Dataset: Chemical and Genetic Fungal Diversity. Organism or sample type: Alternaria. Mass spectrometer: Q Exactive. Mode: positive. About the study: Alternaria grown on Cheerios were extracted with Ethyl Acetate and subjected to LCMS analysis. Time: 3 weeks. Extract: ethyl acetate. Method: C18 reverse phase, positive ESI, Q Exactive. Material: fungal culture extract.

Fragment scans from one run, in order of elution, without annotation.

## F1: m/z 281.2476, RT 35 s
mz,Height
55.0545,0.39
57.0702,0.34
67.0543,0.31
69.0700,1.00
72.0808,0.65
81.0699,0.63
83.0855,0.90
95.0855,0.68
97.1012,0.92
107.0855,0.25
109.1012,0.46
111.1168,0.43
119.0856,0.26
121.1011,0.25
123.1168,0.27
133.1012,0.39
136.0617,0.31
136.0756,0.30
147.1168,0.33
161.1325,0.23
245.2263,0.59
263.2369,0.38

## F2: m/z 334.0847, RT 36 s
mz,Height
158.9739,0.10
176.9845,0.05
252.0314,0.07
270.0422,0.77
271.0450,0.06
288.0527,0.84
289.0558,0.07
293.0582,1.00
294.0619,0.09
311.0687,0.23
334.0827,0.07

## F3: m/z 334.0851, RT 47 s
mz,Height
158.9739,0.11
176.9846,0.06
252.0313,0.08
270.0424,0.85
271.0451,0.06
288.0530,0.92
289.0558,0.07
293.0583,1.00
294.0615,0.09
311.0690,0.24
334.0840,0.07

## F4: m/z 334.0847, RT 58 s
mz,Height
158.9738,0.12
176.9845,0.05
252.0308,0.08
270.0423,0.75
271.0450,0.05
288.0529,0.83
289.0557,0.07
293.0582,1.00
294.0612,0.11
311.0687,0.26
334.0845,0.06

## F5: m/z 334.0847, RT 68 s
mz,Height
158.9739,0.12
176.9846,0.05
252.0314,0.08
270.0424,0.83
271.0453,0.05
288.0530,0.90
289.0563,0.08
293.0583,1.00
294.0616,0.08
311.0689,0.24
334.0844,0.06

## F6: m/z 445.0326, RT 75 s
mz,Height
134.0601,1.00
136.0396,0.14
180.9818,0.08
205.9895,0.11
212.9715,0.08
222.9923,0.28
224.0004,0.50
226.0865,0.08
241.0033,0.17
242.0110,0.09
267.9898,0.14
272.0238,0.10
273.0319,0.12
296.0246,0.27
297.0314,0.30
314.0345,0.25
315.0423,0.67
339.0418,0.18
356.0443,0.16
357.0524,0.31
360.0765,0.16
402.0869,0.10

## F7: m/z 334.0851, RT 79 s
mz,Height
158.9739,0.11
176.9846,0.05
252.0320,0.06
270.0424,0.80
271.0441,0.05
288.0529,0.90
289.0552,0.07
293.0583,1.00
294.0612,0.09
311.0687,0.27
334.0843,0.07

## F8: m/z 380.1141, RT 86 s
mz,Height
69.0699,0.04
95.0857,0.04
130.0652,0.04
160.0283,0.07
178.0409,0.04
190.0860,0.08
208.0275,0.04
226.0394,0.08
245.0240,0.10
257.0249,0.21
272.0808,0.07
281.0235,0.07
287.0350,0.97
288.0378,0.04
299.0350,1.00
300.0374,0.09
317.0446,0.28
334.1586,0.06
335.0561,0.10

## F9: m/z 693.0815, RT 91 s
mz,Height
357.0380,1.00
358.0430,0.15
359.0350,0.92
360.0384,0.07

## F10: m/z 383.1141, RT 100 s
mz,Height
118.0652,0.05
130.0652,0.07
148.0756,0.04
172.0758,0.05
190.0867,0.09
212.1065,0.05
213.1143,0.08
247.0208,0.08
259.0211,0.17
271.0214,0.05
289.0319,0.82
290.0346,0.19
291.0290,0.19
301.0316,1.00
302.0349,0.26
303.0288,0.19
319.0411,0.30
320.0453,0.07
321.0410,0.04
337.0499,0.10

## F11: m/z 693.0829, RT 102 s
mz,Height
357.0379,1.00
358.0408,0.19
359.0350,0.85
360.0378,0.07

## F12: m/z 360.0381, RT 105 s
mz,Height
116.1070,0.13
123.1169,0.03
216.1229,0.03
257.0896,0.08
360.0381,1.00

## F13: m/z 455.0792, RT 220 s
mz,Height
259.0750,0.04
287.0701,1.00
288.0749,0.16
307.0601,0.05
315.0650,0.82
316.0718,0.44
317.0767,0.05
333.0754,0.14

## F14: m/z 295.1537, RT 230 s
mz,Height
67.0544,0.37
69.0700,0.49
79.0543,0.33
81.0699,0.48
91.0542,0.81
93.0699,0.61
95.0855,0.32
105.0699,0.39
109.0648,0.71
117.0699,0.46
121.0649,0.28
129.0699,0.46
131.0856,0.53
137.0598,0.36
139.0390,0.76
143.0856,0.39
157.0648,0.36
171.1168,0.51
199.1118,0.39
217.1221,0.59
235.1311,0.30
295.1518,1.00

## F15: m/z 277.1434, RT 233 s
mz,Height
67.0544,0.25
69.0700,0.19
79.0542,0.22
81.0699,0.27
91.0542,0.48
93.0699,0.42
95.0855,0.21
105.0699,0.29
107.0856,0.21
117.0699,0.34
129.0699,0.43
131.0856,0.35
143.0856,0.33
147.0440,0.20
157.0648,0.41
157.1010,0.23
171.1167,0.42
175.0753,0.23
189.1275,0.38
199.1118,0.27
217.1223,1.00
277.1418,0.53

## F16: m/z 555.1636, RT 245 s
mz,Height
147.0440,0.07
223.0963,0.07
287.0693,0.67
288.0685,0.05
315.0651,1.00
316.0684,0.10

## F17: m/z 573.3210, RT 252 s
mz,Height
62.9819,0.05
107.0491,0.05
163.0726,0.07
165.0883,0.11
177.0882,0.80
195.0989,0.18
207.0988,1.00
208.1021,0.05
213.1233,0.09
239.1247,0.07
253.1407,0.06
269.1351,0.06
283.1512,0.69
284.1540,0.05
301.1617,0.21
309.0707,0.91
310.0743,0.10
315.1772,0.10

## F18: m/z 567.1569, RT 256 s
mz,Height
56.9651,0.05
219.0692,0.05
251.0953,0.06
277.0746,0.07
287.0889,0.17
295.0851,0.05
303.0581,0.22
321.0643,1.00
322.0677,0.09
339.0748,0.28
344.0802,0.21
567.1530,0.41

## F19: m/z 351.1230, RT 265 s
mz,Height
129.9696,0.12
130.9774,0.13
243.1355,0.60
244.1427,0.25
263.0703,0.13
287.0701,0.09
289.0495,0.20
291.0650,0.09
304.0700,0.05
305.0805,0.41
306.0838,0.05
315.0652,0.14
333.0753,1.00
334.0785,0.13
351.1236,0.23

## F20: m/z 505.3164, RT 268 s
mz,Height
95.0856,0.13
107.0491,0.33
123.0804,0.13
159.1169,0.16
173.1324,0.23
201.1638,0.38
295.2055,0.82
313.2162,0.37
323.2002,0.19
331.2271,0.31
341.2110,0.22
359.2214,0.39
373.2523,0.15
391.2631,0.56
409.2735,0.81
410.2768,0.14
427.2841,1.00
428.2873,0.17
445.2957,0.17
469.2973,0.18
487.3065,0.61
505.3192,0.77

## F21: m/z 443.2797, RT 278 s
mz,Height
85.0648,0.34
95.0855,0.16
107.0491,0.50
107.0856,0.16
113.0597,0.27
121.0648,0.16
123.0804,0.19
137.0962,0.24
159.1167,0.14
168.1019,0.14
233.1516,0.14
265.1587,0.63
283.1693,0.63
295.2051,0.16
311.2003,0.24
367.2263,0.19
389.2469,0.23
407.2577,0.71
408.2614,0.16
425.2682,1.00
426.2717,0.21
443.2764,0.88

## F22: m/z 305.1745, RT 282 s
mz,Height
81.0699,0.21
93.0699,0.14
95.0855,0.30
107.0856,0.27
109.1012,0.19
113.0597,1.00
119.0855,0.15
121.1012,0.20
123.1168,0.12
135.1169,0.17
139.0390,0.28
145.1012,0.13
147.1169,0.17
149.1325,0.24
159.1169,0.14
163.1482,0.14
175.1118,0.21
201.1274,0.14
219.1015,0.29
259.1434,0.12
287.1641,0.50
305.1728,0.53

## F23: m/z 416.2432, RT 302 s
mz,Height
58.0654,0.88
81.0699,0.30
83.0491,0.48
93.0699,0.26
95.0856,0.30
107.0492,0.81
119.0856,0.31
134.0964,0.52
139.0390,1.00
143.0813,0.29
152.0342,0.34
159.1168,0.37
173.1325,0.41
188.0555,0.74
210.1124,0.53
229.1950,0.27
260.1646,0.58
312.1703,0.30
370.2381,0.49
380.2229,0.35
398.2325,0.65
416.2371,0.56

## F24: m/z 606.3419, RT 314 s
mz,Height
107.0491,0.03
212.0893,0.01
309.1422,0.02
310.1448,0.02
311.1469,0.01
397.2345,0.03
413.2652,0.02
424.2092,0.30
425.2129,0.04
438.2244,0.02
458.1969,0.02
459.1998,0.03
544.3412,0.03
562.3532,0.02
588.3318,0.02
606.3418,1.00

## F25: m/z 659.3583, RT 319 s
mz,Height
163.0726,0.15
177.0883,0.94
207.0989,1.00
208.1021,0.05
223.1301,0.05
239.1251,0.07
253.1407,0.09
269.1357,0.08
283.1513,0.44
301.1618,0.10

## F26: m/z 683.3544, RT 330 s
mz,Height
337.1593,1.00
338.1620,0.08
369.1854,0.21
683.3544,0.16

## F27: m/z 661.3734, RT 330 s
mz,Height
163.0726,0.04
177.0883,0.84
207.0989,1.00
208.1023,0.05
253.1407,0.05
283.1513,0.64
284.1543,0.04
301.1619,0.11
315.1776,0.06

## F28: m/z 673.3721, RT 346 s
mz,Height
177.0883,1.00
207.0989,0.97
208.1021,0.05
253.1408,0.05
283.1513,0.50
301.1618,0.06

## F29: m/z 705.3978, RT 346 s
mz,Height
177.0883,0.93
207.0990,1.00
208.1022,0.05
253.1407,0.05
283.1514,0.60
284.1542,0.05
301.1620,0.13
359.2040,0.05
377.2143,0.07

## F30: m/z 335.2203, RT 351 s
mz,Height
67.0544,0.07
81.0699,0.10
85.0648,0.15
93.0699,0.06
95.0855,0.14
107.0492,0.06
107.0855,0.08
109.1012,0.11
119.0856,0.06
121.1012,0.07
127.0754,0.11
133.1012,0.16
147.1168,0.09
149.1325,0.07
175.1118,0.08
193.1223,0.09
209.1535,0.05
275.2005,0.04
299.2004,0.08
317.0807,0.11
317.2111,0.07
335.2196,1.00

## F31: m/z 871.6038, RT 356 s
mz,Height
107.0491,0.30
107.0855,0.05
133.0649,0.04
168.1019,0.27
282.2791,0.17
300.2896,0.20
318.3001,1.00
319.3035,0.14
387.2162,0.05
536.3005,0.11
554.3107,0.11

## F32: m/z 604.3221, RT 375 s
mz,Height
107.0512,0.13
166.0474,0.05
199.1118,0.05
200.0682,0.08
231.0861,0.05
352.1515,0.15
420.2136,0.12
438.2248,1.00
439.2279,0.15
464.2394,0.04
490.2568,0.09
518.2500,0.09
544.3063,0.04
572.3357,0.16

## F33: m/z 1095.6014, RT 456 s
mz,Height
214.0474,0.09
550.2928,1.00
551.2962,0.15
568.3025,0.26

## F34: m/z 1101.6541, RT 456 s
mz,Height
556.3390,1.00
557.3422,0.20
568.3025,0.31
569.3066,0.06

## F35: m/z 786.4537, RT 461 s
mz,Height
86.0964,0.11
124.9999,0.05
151.0727,0.18
165.0884,0.04
184.0734,1.00
185.0769,0.13
195.0991,0.05
227.1250,0.05
690.3749,0.06

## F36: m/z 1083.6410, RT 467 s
mz,Height
442.2352,0.04
550.2930,0.54
551.2961,0.08
556.3390,1.00
557.3421,0.15

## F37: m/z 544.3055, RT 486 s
mz,Height
95.0856,0.27
107.0491,1.00
107.0855,0.26
109.1012,0.26
119.0856,0.25
133.1012,0.73
135.1169,0.43
147.1167,0.27
171.1170,0.21
173.1326,0.25
175.1482,0.40
213.1638,0.19
227.1793,0.20
272.1283,0.27
273.1315,0.30
281.2261,0.31
283.2420,0.32
295.2418,0.22
323.2367,0.23
324.2398,0.20
526.2914,0.19
544.3022,0.58

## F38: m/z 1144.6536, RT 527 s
mz,Height
107.0492,0.08
163.0726,0.12
165.0884,0.16
177.0883,1.00
195.0990,0.14
207.0989,0.88
253.1402,0.07
283.1513,0.44
301.1620,0.10
377.2139,0.06
672.3654,0.06
673.3502,0.09
702.3748,0.26
703.3781,0.08
704.3898,0.07
705.3776,0.06
734.4015,0.14
748.4161,0.06
766.4268,0.29
767.4304,0.08
798.4532,0.07
1080.5984,0.08

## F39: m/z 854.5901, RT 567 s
mz,Height
123.0804,0.04
265.1798,0.11
321.2421,1.00
322.2456,0.13
361.2370,0.06
362.2406,0.05

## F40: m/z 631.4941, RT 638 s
mz,Height
319.2238,0.04
362.1878,0.14
418.2504,0.41
419.2538,0.07
474.3130,1.00
475.3167,0.21
530.3760,0.50
531.3790,0.12
586.4380,0.54
587.4417,0.16
631.4894,0.22

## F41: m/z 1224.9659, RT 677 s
mz,Height
282.2789,0.29
300.2894,0.10
306.2789,1.00
307.2839,0.08
324.2894,0.30
327.0770,0.05
383.1403,0.17
439.2026,0.41
440.2061,0.05
495.2655,0.73
496.2686,0.11
551.3286,0.31
552.3317,0.05
607.3906,0.25
608.3939,0.04
663.4525,0.18
664.4573,0.04

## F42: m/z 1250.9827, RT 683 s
mz,Height
306.2790,1.00
307.2840,0.08
308.2945,0.34
324.2895,0.30
326.3050,0.12
327.0771,0.05
383.1403,0.17
439.2027,0.39
440.2055,0.05
495.2656,0.71
496.2692,0.11
551.3287,0.34
552.3314,0.05
607.3907,0.26
608.3940,0.04
663.4528,0.20
664.4556,0.04

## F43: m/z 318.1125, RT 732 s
mz,Height
60.0447,0.07
254.0698,0.13
272.0807,1.00
272.8549,0.04
273.0838,0.05
277.0868,0.09
290.0912,0.27
295.0963,0.34
318.1132,0.09

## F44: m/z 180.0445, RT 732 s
mz,Height
56.9651,0.86
57.0702,0.24
97.9914,0.43
98.9612,0.06
111.9684,0.12
113.9637,0.18
116.0020,0.22
116.9719,1.00
120.0445,0.17
121.0648,0.05
129.9790,0.05
131.9743,0.08
138.0551,0.04
138.0914,0.05
139.0179,0.10
139.9879,0.73
146.0508,0.04
148.0518,0.12
148.9618,0.05
154.9902,0.05
157.0572,0.23
163.0751,0.04

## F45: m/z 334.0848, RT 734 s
mz,Height
158.9739,0.09
176.9845,0.04
252.0309,0.07
270.0424,0.67
271.0452,0.05
287.0566,0.04
288.0530,0.67
289.0560,0.05
293.0583,1.00
294.0610,0.09
311.0689,0.22
334.0848,0.42

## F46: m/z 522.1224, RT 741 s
mz,Height
331.1346,0.07
333.1501,0.22
335.1665,1.00
336.1693,0.11
376.1926,0.16
453.7309,0.06
481.0977,0.17
499.1084,0.20
522.1249,0.12

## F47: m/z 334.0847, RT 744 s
mz,Height
158.9739,0.09
252.0309,0.06
270.0423,0.60
271.0450,0.05
288.0529,0.61
289.0557,0.05
293.0581,1.00
294.0611,0.10
311.0687,0.23
334.0847,0.14

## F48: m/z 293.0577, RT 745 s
mz,Height
158.9739,0.04
201.0912,0.07
213.0910,0.06
229.0863,0.24
231.1018,0.05
239.0701,0.07
257.0808,1.00
258.0840,0.07
270.0421,0.12
275.0914,0.31
288.0529,0.15
293.0583,0.12

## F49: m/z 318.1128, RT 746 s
mz,Height
197.8907,0.08
198.8541,0.05
215.9016,0.07
226.8489,0.05
235.8707,0.04
236.0585,0.04
244.8597,0.26
253.8804,0.17
254.0697,0.12
254.8440,0.30
272.0806,1.00
272.8547,0.66
273.0840,0.06
276.8973,0.17
277.0493,0.05
277.0865,0.05
277.8596,0.08
278.0504,0.04
290.0912,0.27
295.0963,0.21
295.8685,0.17

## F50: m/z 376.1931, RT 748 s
mz,Height
177.0885,0.08
207.0989,0.07
237.0576,0.04
255.0677,0.04
288.8407,0.05
306.8500,0.05
311.8570,0.05
331.1349,0.08
333.1509,0.28
334.1566,0.13
335.1665,1.00
336.1706,0.15
376.1930,0.14
